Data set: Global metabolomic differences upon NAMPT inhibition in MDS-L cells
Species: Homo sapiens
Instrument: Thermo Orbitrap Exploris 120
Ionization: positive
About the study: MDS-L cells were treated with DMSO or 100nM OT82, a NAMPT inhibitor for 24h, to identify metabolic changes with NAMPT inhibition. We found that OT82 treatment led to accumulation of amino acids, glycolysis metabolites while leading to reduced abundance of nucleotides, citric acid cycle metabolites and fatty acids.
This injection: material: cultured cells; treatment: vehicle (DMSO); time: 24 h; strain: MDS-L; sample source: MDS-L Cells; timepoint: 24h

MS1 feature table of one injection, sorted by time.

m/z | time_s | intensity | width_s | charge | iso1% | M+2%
534.647 | 40 | 2.2e5 | 2 | - | - | -
764.485 | 40 | 2.1e5 | 1 | - | - | -
686.558 | 40 | 2.0e5 | 1 | - | - | -
752.505 | 40 | 2.0e5 | 1 | - | - | -
586.615 | 40 | 1.9e5 | 1 | - | - | -
476.689 | 40 | 1.8e5 | 1 | - | - | -
860.416 | 40 | 1.8e5 | 1 | - | - | -
462.645 | 40 | 1.8e5 | 1 | - | - | -
450.712 | 40 | 1.7e5 | 2 | - | - | -
880.402 | 40 | 1.7e5 | 1 | - | - | -
858.420 | 40 | 1.7e5 | 1 | - | - | -
868.423 | 40 | 1.6e5 | 1 | - | - | -
520.670 | 40 | 1.6e5 | 1 | - | - | -
766.482 | 40 | 1.6e5 | 1 | - | - | -
522.601 | 40 | 1.6e5 | 1 | - | - | -
614.635 | 40 | 1.5e5 | 5 | - | - | -
300.816 | 40 | 1.5e5 | 3 | - | - | -
265.112 | 40 | 4.5e5 | 1 | - | - | -
436.735 | 40 | 4.5e5 | 2 | - | - | -
528.656 | 40 | 3.7e5 | 1 | - | - | -
750.508 | 40 | 3.5e5 | 1 | - | - | -
378.777 | 40 | 3.4e5 | 2 | - | - | -
656.620 | 40 | 3.3e5 | 4 | - | - | -
574.682 | 40 | 2.7e5 | 2 | - | - | -
714.579 | 40 | 2.6e5 | 2 | - | - | -
191.040 | 40 | 2.3e5 | 3 | - | - | -
276.836 | 40 | 2.3e5 | 3 | - | - | -
166.934 | 40 | 1.9e5 | 6 | - | - | -
634.638 | 40 | 1.9e5 | 2 | - | - | -
320.818 | 40 | 1.9e5 | 2 | - | - | -
784.487 | 40 | 1.8e5 | 1 | - | - | -
840.448 | 40 | 1.5e5 | 1 | - | - | -
262.859 | 40 | 1.4e5 | 7 | - | - | -
177.025 | 40 | 1.3e5 | 1 | - | - | -
786.484 | 40 | 1.3e5 | 1 | - | - | -
652.561 | 40 | 1.3e5 | 1 | - | - | -
694.594 | 40 | 1.2e5 | 1 | - | - | -
518.721 | 40 | 4.6e5 | 7 | - | - | -
598.661 | 40 | 3.9e5 | 6 | - | - | -
516.724 | 40 | 3.4e5 | 7 | - | - | -
540.703 | 40 | 3.1e5 | 7 | - | - | -
311.983 | 40 | 3.0e5 | 2 | - | - | -
333.965 | 40 | 2.9e5 | 1 | - | - | -
578.676 | 40 | 2.6e5 | 7 | - | - | -
658.617 | 40 | 2.3e5 | 7 | - | - | -
169.058 | 40 | 2.3e5 | 2 | - | - | -
538.706 | 40 | 2.3e5 | 6 | - | - | -
169.986 | 40 | 2.2e5 | 3 | - | - | -
90.055 | 40 | 2.1e5 | 2 | - | - | -
494.742 | 40 | 2.1e5 | 7 | - | - | -
600.658 | 40 | 2.0e5 | 7 | - | - | -
102.055 | 40 | 2.0e5 | 67 | - | - | -
542.700 | 40 | 1.8e5 | 5 | - | - | -
249.983 | 40 | 1.6e5 | 1 | - | - | -
636.635 | 40 | 1.5e5 | 5 | - | - | -
143.988 | 40 | 1.4e5 | 1 | - | - | -
576.679 | 41 | 4.0e5 | 8 | - | - | -
520.718 | 41 | 2.4e5 | 6 | - | - | -
654.623 | 41 | 1.6e5 | 6 | - | - | -
164.008 | 41 | 1.6e5 | 4 | - | - | -
635.142 | 41 | 3.7e5 | 1 | - | - | -
216.098 | 41 | 3.6e5 | 1 | - | - | -
307.585 | 41 | 3.3e5 | 1 | - | - | -
489.955 | 41 | 3.2e5 | 1 | - | - | -
124.938 | 41 | 2.8e5 | 5 | - | - | -
534.695 | 41 | 1.9e5 | 3 | - | - | -
496.721 | 41 | 1.2e5 | 4 | - | - | -
323.011 | 41 | 1.1e5 | 2 | - | - | -
613.160 | 41 | 4.9e5 | 1 | - | - | -
178.993 | 41 | 4.8e5 | 1 | - | - | -
364.829 | 41 | 4.4e5 | 4 | - | - | -
212.053 | 41 | 4.4e5 | 1 | - | - | -
158.154 | 41 | 3.8e5 | 1 | - | - | -
129.052 | 41 | 3.8e5 | 1 | - | - | -
138.091 | 41 | 3.7e5 | 1 | - | - | -
148.043 | 41 | 3.7e5 | 1 | - | - | -
176.055 | 41 | 3.1e5 | 1 | - | - | -
275.110 | 41 | 2.9e5 | 1 | - | - | -
231.084 | 41 | 2.7e5 | 1 | - | - | -
306.871 | 41 | 2.3e5 | 3 | - | - | -
316.212 | 41 | 2.3e5 | 1 | - | - | -
462.759 | 41 | 2.2e5 | 7 | - | - | -
168.066 | 41 | 1.9e5 | 1 | - | - | -
326.014 | 41 | 1.6e5 | 3 | - | - | -
142.026 | 41 | 1.5e5 | 3 | - | - | -
247.115 | 41 | 1.2e5 | 1 | - | - | -
82.537 | 41 | 1.0e5 | 4 | - | - | -
480.747 | 42 | 4.7e5 | 6 | - | - | -
422.788 | 42 | 4.2e5 | 4 | - | - | -
436.783 | 42 | 3.8e5 | 6 | - | - | -
416.780 | 42 | 3.7e5 | 4 | - | - | -
200.907 | 42 | 3.2e5 | 6 | - | - | -
189.052 | 42 | 3.2e5 | 1 | - | - | -
80.021 | 42 | 2.9e5 | 2 | - | - | -
424.785 | 42 | 2.9e5 | 3 | - | - | -
242.100 | 42 | 2.8e5 | 1 | - | - | -
378.824 | 42 | 2.2e5 | 4 | - | - | -
203.008 | 42 | 2.1e5 | 1 | - | - | -
182.902 | 42 | 2.1e5 | 6 | - | - | -
349.183 | 42 | 2.0e5 | 2 | - | - | -
